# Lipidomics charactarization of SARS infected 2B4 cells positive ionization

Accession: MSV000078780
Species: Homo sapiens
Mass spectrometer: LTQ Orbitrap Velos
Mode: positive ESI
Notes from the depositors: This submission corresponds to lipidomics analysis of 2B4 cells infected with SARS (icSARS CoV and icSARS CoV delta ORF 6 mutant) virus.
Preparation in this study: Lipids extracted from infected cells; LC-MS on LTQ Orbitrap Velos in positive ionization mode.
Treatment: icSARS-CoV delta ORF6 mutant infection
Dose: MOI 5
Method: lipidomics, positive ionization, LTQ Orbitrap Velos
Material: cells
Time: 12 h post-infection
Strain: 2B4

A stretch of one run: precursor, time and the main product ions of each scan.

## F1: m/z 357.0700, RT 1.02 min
227.1669 11
228.1228 11
245.1556 14
267.0737 20
268.0352 8
268.9724 45
283.2762 8
297.0973 14
321.2269 9
326.8295 11
329.1868 7
339.0910 100
340.0820 36
341.0680 9

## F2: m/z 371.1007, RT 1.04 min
91.0574 15
149.0447 4
268.2624 6
268.9776 10
285.0090 100
299.0606 6
355.0694 42

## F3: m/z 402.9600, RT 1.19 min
201.1379 38
202.1151 29
255.1679 14
256.2082 21
283.2444 37
284.2499 17
329.1807 18
330.1729 30
331.2314 28
359.0858 28
384.3648 37
385.2693 100
386.0798 74
387.9407 35

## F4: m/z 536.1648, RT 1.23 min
149.0448 37
167.0552 15
221.0844 9
223.0633 8
239.0942 5
281.0508 59
299.0614 100
341.0172 8
344.9762 25
359.0283 15
415.0355 34
520.9178 6

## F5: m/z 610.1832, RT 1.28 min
91.0573 4
149.0446 12
167.0552 4
221.0839 23
239.0943 12
281.0504 12
285.0091 34
299.0611 19
344.9761 5
355.0693 100
400.9839 9
415.0362 6
418.9948 7

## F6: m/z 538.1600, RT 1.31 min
149.0447 65
167.0549 25
281.0506 51
282.0505 20
283.0479 59
299.0611 90
300.0617 38
301.0583 100
346.9744 32
361.0258 18
417.0334 58
460.9517 19
521.9198 30
522.9160 18

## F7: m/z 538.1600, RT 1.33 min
281.0714 9
282.1234 5
283.0273 12
505.1501 37
519.2564 5
520.2017 20
521.1632 100

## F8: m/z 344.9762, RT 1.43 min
285.0803 4
308.9789 5
317.1647 5
326.1491 20
327.1440 100
328.1426 10
329.0040 13

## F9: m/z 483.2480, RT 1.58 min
171.1041 4
199.1209 4
227.0069 9
295.2912 5
415.1994 100
423.3688 6
439.2295 8
447.1980 4
465.2223 64
466.2412 17
474.9596 6

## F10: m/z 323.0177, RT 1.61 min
98.9841 3
175.0026 2
223.0387 3
250.0495 1
251.0337 11
295.0233 14
296.0266 1
304.0236 22
305.0269 7
323.0184 100

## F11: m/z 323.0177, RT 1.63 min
208.8717 5
210.9507 8
261.0637 6
263.2940 8
267.1569 9
276.2263 6
279.0858 7
287.7895 18
294.2257 10
300.8658 6
304.1772 10
305.1704 100
306.0472 34
313.8178 10

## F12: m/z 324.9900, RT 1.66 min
165.0884 1
255.1562 1
269.1301 2
297.0085 1
307.1516 1
313.0041 1
324.9861 100

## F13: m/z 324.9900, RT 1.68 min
211.1205 16
237.1690 9
255.2247 14
261.1722 7
263.0385 9
265.2154 14
267.1026 11
269.0947 17
289.1953 13
290.2200 9
297.1760 8
306.2617 14
307.1823 100
308.2010 18

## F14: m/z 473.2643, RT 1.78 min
361.1443 14
386.7562 19
397.4114 16
406.2840 14
413.1261 57
416.1555 43
417.3000 29
429.1595 31
431.1067 40
445.1684 16
455.1707 100
456.1219 69
463.7899 14
464.5394 25

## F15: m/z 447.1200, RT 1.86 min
343.0241 6
415.2270 4
416.2003 7
429.1970 14
430.2168 12
431.0574 100

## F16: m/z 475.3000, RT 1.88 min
363.1960 14
415.2126 9
416.2248 40
419.2002 100
419.8618 5
431.2495 5
457.1931 14
458.2055 8

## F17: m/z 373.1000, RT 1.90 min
91.0572 17
111.0441 9
187.0961 23
199.1924 4
204.2566 5
283.2612 16
285.0093 21
286.0091 11
287.0063 100
301.0570 6
325.2974 4
328.3251 5
357.0667 55

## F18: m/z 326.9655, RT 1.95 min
133.0182 4
175.0009 11
250.9890 100
267.1397 4
308.2907 5
309.1881 21

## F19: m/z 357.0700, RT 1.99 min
91.0573 20
108.0442 20
268.9944 5
270.9755 7
285.0092 36
286.0094 30
287.0062 100
357.0664 87

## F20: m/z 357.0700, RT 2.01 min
227.2418 14
228.1884 16
245.1429 13
255.9382 12
267.1432 31
268.0305 16
269.0352 83
287.0366 16
311.1414 13
313.1142 17
327.0692 13
339.1597 100
340.0938 37
341.1082 17

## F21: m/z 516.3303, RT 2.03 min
373.3200 22
415.3225 10
453.0953 12
459.3264 13
460.4131 13
472.3821 12
480.2545 15
481.2606 36
488.4403 10
493.7688 12
498.2357 81
499.3019 100
506.6102 10
507.4912 20

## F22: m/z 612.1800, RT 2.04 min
149.0448 15
221.0840 27
223.0811 12
239.0958 15
281.0497 11
285.0095 37
286.0096 12
287.0060 26
299.0601 11
301.0582 14
355.0692 72
356.0696 33
357.0667 100
402.9821 13

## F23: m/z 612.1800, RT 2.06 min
221.1081 6
281.1018 5
355.0148 54
356.0365 37
357.0221 100
373.0703 6
427.3136 4
579.1797 11
593.4028 5
594.2755 14
595.1772 16
600.8681 16
603.1340 6

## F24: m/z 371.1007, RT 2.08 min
91.0574 16
266.9985 4
268.9775 8
285.0091 100
299.0609 5
355.0695 39

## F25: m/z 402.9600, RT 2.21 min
111.0442 2
112.0468 2
129.0539 2
184.1031 2
201.1120 3
202.1161 2
276.2619 1
283.2625 9
284.2677 1
285.2564 1
344.9771 4
345.9778 2
386.9301 7
402.9577 100

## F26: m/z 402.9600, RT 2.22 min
201.2252 34
202.1058 39
256.1211 14
283.3060 36
329.2058 14
330.2300 37
331.2582 21
359.1393 26
384.2471 47
385.1479 100
386.0720 57
387.0662 15
387.9510 40
394.1963 17

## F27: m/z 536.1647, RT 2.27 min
149.0446 41
167.0550 13
221.0840 9
223.0632 8
239.0940 6
281.0505 58
299.0610 100
341.0171 7
344.9757 26
359.0274 14
415.0353 32
520.9164 6

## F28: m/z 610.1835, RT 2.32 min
149.0446 14
167.0548 5
221.0840 23
239.0945 15
281.0505 11
285.0090 35
299.0611 18
344.9768 6
355.0693 100
400.9843 8
415.0354 7
418.9945 6

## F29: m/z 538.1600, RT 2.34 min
149.0446 60
167.0549 27
281.0504 46
282.0511 26
283.0478 60
299.0611 80
300.0625 37
301.0584 100
346.9723 33
361.0251 19
417.0341 64
460.9460 18
521.9165 27
522.9150 19

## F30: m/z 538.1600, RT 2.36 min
281.0789 9
282.0056 6
282.9928 9
505.0913 37
519.4641 5
520.2544 16
521.1473 100

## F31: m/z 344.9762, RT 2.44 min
95.0853 13
120.9666 14
226.2152 44
245.1575 11
268.9778 22
269.9790 19
298.1154 11
313.2211 19
317.0905 39
322.0775 11
326.0752 31
326.2064 17
327.0718 100
327.2137 25

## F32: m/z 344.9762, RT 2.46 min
226.2575 4
301.1816 4
326.1279 16
327.1308 100
328.2601 8
329.0174 13

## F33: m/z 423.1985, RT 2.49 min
283.1405 4
379.2702 8
380.9994 11
387.2507 8
405.0754 100
406.0624 22
408.1512 5
414.0849 9
414.9221 16

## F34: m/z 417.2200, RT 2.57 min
119.0212 94
120.0145 73
121.0888 18
133.0728 7
279.1422 9
296.2216 15
297.1218 34
328.9279 17
373.1345 19
381.1856 44
399.2029 100
400.1130 34
401.0132 20
408.0309 7

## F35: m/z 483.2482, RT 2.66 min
415.2237 100
423.3229 9
439.2233 17
440.2207 6
441.2115 5
447.2245 5
464.4527 4
465.1121 61
466.1406 25
467.0916 5
474.0947 4
474.9069 11

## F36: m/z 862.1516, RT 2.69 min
580.1511 4
582.6873 5
646.5112 5
677.6196 9
691.8905 5
809.2300 18
818.5460 10
826.4575 6
827.1806 85
828.0621 6
841.0678 7
844.6262 35
845.2558 100
853.8610 7

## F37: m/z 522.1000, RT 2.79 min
108.0443 2
182.0599 1
184.0732 2
485.0739 1
486.0777 1
503.0871 1
503.9934 1
504.0934 10
505.0989 3
522.1052 100

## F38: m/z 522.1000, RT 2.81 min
184.0616 8
435.2151 5
461.9475 6
477.2923 6
478.1953 10
485.1761 12
486.1520 7
487.1310 5
503.1003 38
504.1886 100
505.0782 90
506.0893 5
512.9224 10
513.7905 7

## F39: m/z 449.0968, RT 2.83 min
393.1609 10
405.2760 6
414.2620 5
430.2156 12
431.1942 27
432.0874 100
433.0923 28
439.9097 7

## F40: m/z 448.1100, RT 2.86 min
388.0679 6
395.3217 4
403.1962 4
404.1525 11
413.2687 5
429.2221 10
430.1584 40
431.1682 32
432.1053 100
438.3862 5
439.0329 5
440.1068 6

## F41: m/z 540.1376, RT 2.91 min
281.2003 6
283.0574 5
476.8978 5
480.2530 7
496.3145 6
497.2333 7
498.1463 7
504.0317 4
507.1211 29
521.5621 23
522.1672 99
523.1870 100
531.2741 9
531.9360 9

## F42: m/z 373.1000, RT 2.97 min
91.0576 15
111.0437 18
169.0847 10
187.0963 52
200.0948 12
210.8949 5
223.0050 5
238.0498 5
270.9761 9
283.2621 13
285.0085 26
286.0085 15
287.0058 100
357.0673 45

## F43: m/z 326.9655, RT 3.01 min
133.0231 6
174.9470 7
250.9808 100
267.2407 5
283.1947 6
297.0423 5
308.1813 18
309.1809 28
310.1646 5

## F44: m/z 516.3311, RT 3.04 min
456.1731 20
457.1529 14
460.3560 12
463.1354 14
472.2519 28
473.2603 22
474.1479 24
480.9960 36
488.2097 9
495.0435 11
498.2446 97
499.1940 100
506.5892 9
507.4483 16

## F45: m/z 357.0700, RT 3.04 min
91.0574 18
108.0442 28
270.9756 8
285.0091 31
286.0091 37
287.0062 100
357.0658 85

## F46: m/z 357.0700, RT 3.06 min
227.1188 23
267.0596 27
267.9690 15
269.0689 66
297.1638 11
311.1342 11
313.1190 12
315.1873 11
327.0854 12
329.1862 12
338.2840 11
339.1500 100
340.1063 50
341.1338 13

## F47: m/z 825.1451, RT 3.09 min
297.1805 8
639.5952 22
739.3259 5
744.1965 5
767.2756 6
771.7728 5
789.3604 12
790.4381 8
794.5394 12
803.9821 14
805.6281 8
807.1823 100
808.2147 52
815.9201 7

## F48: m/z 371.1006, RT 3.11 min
91.0573 14
268.9776 7
285.0091 100
299.0608 5
355.0693 35
371.1005 7

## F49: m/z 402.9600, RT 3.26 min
201.0527 27
202.0364 47
203.1627 15
238.0537 12
256.1693 13
283.2126 34
330.1290 47
331.1986 25
359.0795 63
384.1987 29
385.1533 86
386.1163 100
386.9633 16
387.9255 64

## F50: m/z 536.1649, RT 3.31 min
149.0447 43
167.0552 16
221.0841 9
223.0633 9
239.0945 6
281.0508 59
299.0613 100
341.0173 8
344.9761 25
359.0280 15
415.0357 35

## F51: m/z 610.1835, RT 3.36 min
149.0447 13
221.0842 25
239.0945 15
281.0508 12
285.0092 36
299.0613 22
344.9763 6
355.0696 100
400.9842 9
415.0356 7
418.9948 8

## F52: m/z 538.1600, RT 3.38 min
149.0446 68
151.0414 18
167.0551 20
281.0505 52
282.0506 30
283.0479 53
299.0611 91
300.0620 47
301.0585 100
346.9734 35
361.0254 24
417.0338 63
460.9493 18
521.9172 32

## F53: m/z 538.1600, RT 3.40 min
281.0543 9
282.0337 6
283.0361 12
505.1369 37
520.3287 16
521.1698 100

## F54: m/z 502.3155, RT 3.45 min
119.0857 54
121.0286 80
125.1690 40
157.0567 44
214.7495 38
219.2744 41
285.1621 50
325.9034 51
361.2709 53
436.6953 55
485.1213 100

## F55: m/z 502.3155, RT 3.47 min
281.0036 4
361.2139 26
369.2050 4
415.1364 16
458.1874 5
459.5139 6
466.1675 4
467.3387 10
480.2544 4
484.2133 46
485.3018 100
493.8264 13
496.4162 7

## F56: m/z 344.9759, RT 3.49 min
326.1049 16
327.1217 100
328.1281 8
328.9442 21

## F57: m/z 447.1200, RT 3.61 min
91.0574 10
149.0226 6
149.0446 28
151.0420 13
158.9639 7
167.0552 8
174.9383 10
326.9832 7
341.0151 8
343.0142 43
359.0268 19
360.0282 17
361.0251 100
405.9387 6

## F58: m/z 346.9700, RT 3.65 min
108.0443 100
109.0478 4
239.0816 8
254.0449 5
269.9777 17
271.9574 7
311.0410 19
329.0514 81

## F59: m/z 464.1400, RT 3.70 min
128.9530 30
142.8355 12
152.1326 9
158.9632 26
186.0977 10
199.9035 11
255.3080 12
308.3726 13
341.9507 11
357.8706 11
364.3131 12
385.3723 14
404.9398 100
446.0002 48

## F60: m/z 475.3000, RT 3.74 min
363.1797 12
416.2701 9
419.2355 100
457.2640 11
458.2589 7
466.2672 6

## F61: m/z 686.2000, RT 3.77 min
341.0393 7
342.0509 4
343.0982 15
355.1185 9
356.1335 6
357.0477 13
429.1632 50
430.0591 41
431.0864 100
600.9499 5
667.8696 5
668.5539 7
669.2703 7

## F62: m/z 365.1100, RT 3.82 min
128.9534 2
185.0420 25
203.0525 43
346.9725 4
365.1051 100

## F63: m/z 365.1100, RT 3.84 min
185.0658 20
202.9743 29
249.2510 7
269.2185 7
305.2776 6
319.3279 6
320.8461 7
327.0890 5
329.0688 37
337.1877 6
347.0851 100
348.2026 31
356.0043 20
356.6507 8

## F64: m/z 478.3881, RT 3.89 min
442.5340 4
443.2859 4
448.2176 14
460.2227 29
461.2509 100
461.9733 8
466.7051 5

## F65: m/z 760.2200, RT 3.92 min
184.0071 100
281.0789 62
281.9945 24
283.1718 14
429.0323 16
430.1688 10
431.1514 14
502.9682 17
504.1624 27
505.1134 77
624.8536 30
674.9250 10
742.5927 15
743.4634 31

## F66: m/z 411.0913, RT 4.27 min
271.1960 8
274.8651 35
305.1430 11
351.4074 6
367.2897 7
369.2300 33
381.0071 10
383.1566 11
384.8199 7
392.2928 16
393.2386 100
394.1727 29
402.0761 17
403.1028 7

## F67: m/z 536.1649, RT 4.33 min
149.0446 52
167.0552 18
221.0841 10
223.0634 7
225.0425 6
239.0945 6
281.0507 60
299.0612 100
341.0177 6
344.9760 36
359.0280 12
415.0358 13

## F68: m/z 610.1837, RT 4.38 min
91.0574 4
149.0446 14
221.0841 26
239.0947 15
281.0508 13
285.0092 39
299.0612 21
344.9755 6
355.0694 100
400.9838 10
415.0359 8
418.9944 7

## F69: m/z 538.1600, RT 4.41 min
149.0446 71
151.0413 17
167.0552 19
281.0504 46
282.0515 21
283.0477 58
299.0612 78
300.0616 41
301.0583 100
344.9757 17
346.9732 28
361.0244 19
417.0338 53
521.9181 17

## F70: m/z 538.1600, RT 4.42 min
281.0351 9
282.0410 5
282.9967 11
505.1228 35
520.2374 10
521.1295 100

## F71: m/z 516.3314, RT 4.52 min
379.9062 61
430.9843 41
458.9535 10
460.3773 10
472.2948 18
479.1814 9
480.2095 19
481.2258 31
486.2104 13
498.2154 89
499.3054 100
500.3253 9
507.0638 25
507.7842 21

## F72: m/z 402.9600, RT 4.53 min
202.1184 1
240.2365 1
244.9581 1
283.2626 5
320.1644 1
334.7357 1
344.9770 3
345.9763 3
384.0648 1
385.0594 1
386.0967 2
386.9306 6
387.9339 1
402.9586 100

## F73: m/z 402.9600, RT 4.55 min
201.0985 11
202.1593 13
256.2123 6
283.2811 14
329.1068 8
330.1858 20
331.1808 8
384.2705 13
385.1943 100
386.1156 68
386.9031 7
387.9231 22
393.9138 6
395.0225 7

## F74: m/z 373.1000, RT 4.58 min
355.2954 11
356.2047 26
357.0717 100

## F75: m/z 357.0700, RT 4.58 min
91.0574 16
108.0443 13
133.0855 6
268.9962 4
270.9753 8
285.0092 28
286.0098 21
287.0064 100
357.0666 83

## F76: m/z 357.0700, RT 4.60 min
133.0127 6
227.1031 9
228.1821 8
245.2290 14
267.1324 19
268.0112 9
268.9955 42
311.1808 7
321.0275 10
327.1767 7
339.1286 100
340.1700 55
341.0466 12
348.6924 29

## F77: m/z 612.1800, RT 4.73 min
149.0448 21
221.0842 33
223.0801 12
239.0952 16
285.0093 33
286.0090 13
287.0061 26
299.0614 23
301.0579 12
355.0694 67
356.0702 41
357.0672 100
402.9823 13
417.0332 12

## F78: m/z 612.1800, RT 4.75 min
221.0745 4
355.0526 52
356.0439 33
357.0632 100
373.1910 6
579.1591 9
594.3817 8
595.2532 8

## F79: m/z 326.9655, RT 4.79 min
98.9842 18
133.0859 82
134.0890 5
174.9923 4
177.1122 11
221.1019 4
326.9630 100

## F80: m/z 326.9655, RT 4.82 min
89.0625 21
133.0311 85
174.9577 8
177.0507 49
221.0935 46
239.1154 21
250.9355 73
265.1883 8
283.2451 20
308.1403 12
309.1342 100
310.1262 15
318.1370 9

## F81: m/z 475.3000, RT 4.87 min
363.1662 13
415.1497 4
416.2010 8
419.2280 100
457.2325 18
458.2324 16
466.4665 6

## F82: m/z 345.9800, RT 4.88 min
108.0443 52
239.0812 5
268.9781 28
270.9573 12
310.0404 24
317.0916 5
328.0507 100

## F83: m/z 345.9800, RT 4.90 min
302.0112 4
328.0999 100
329.1339 24

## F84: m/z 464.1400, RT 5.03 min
164.9203 22
180.8940 41
210.9702 7
322.8257 29
324.0417 8
358.7666 7
404.9411 100
422.9507 18
429.8348 8
445.9978 13

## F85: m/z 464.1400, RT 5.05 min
383.8060 4
429.2235 14
434.2561 5
445.5453 6
446.1759 45
447.1210 100

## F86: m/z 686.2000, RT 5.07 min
341.0431 7
342.0647 5
343.0302 7
355.1052 10
356.1295 12
357.1331 25
429.1082 36
430.0436 31
431.0659 100
447.1897 5
651.2498 5
668.3696 13
669.2578 9
674.5264 11

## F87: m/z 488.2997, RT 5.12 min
374.0309 16
401.0439 8
415.2022 18
418.0676 6
443.3580 8
446.0200 5
453.1590 6
454.4307 5
458.3344 10
470.1491 34
471.2821 100
471.9949 7
479.0497 5
479.8130 17

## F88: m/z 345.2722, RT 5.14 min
156.8879 24
174.8983 82
192.9089 20
227.8602 11
231.0066 8
245.8707 12
250.8738 6
268.8849 73
268.9399 7
286.8952 100
287.8964 7
304.9062 24
327.0729 18
339.8568 6

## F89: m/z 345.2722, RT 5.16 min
250.8790 36
251.8784 8
268.9207 4
303.8840 5
327.1093 38
328.0920 100
328.9515 9

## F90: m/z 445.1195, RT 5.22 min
158.9639 29
233.9404 22
250.9501 15
251.9510 28
274.8806 11
292.8909 16
304.8688 26
327.8844 14
341.0177 12
344.9366 11
345.9380 40
359.0282 24
380.8447 15
398.8555 100

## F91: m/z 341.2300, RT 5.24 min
91.0574 4
151.0724 6
165.0882 34
195.0986 100
271.0934 5
271.1510 15
277.1768 6
282.9015 4
309.2032 6
324.9863 16
341.2291 24
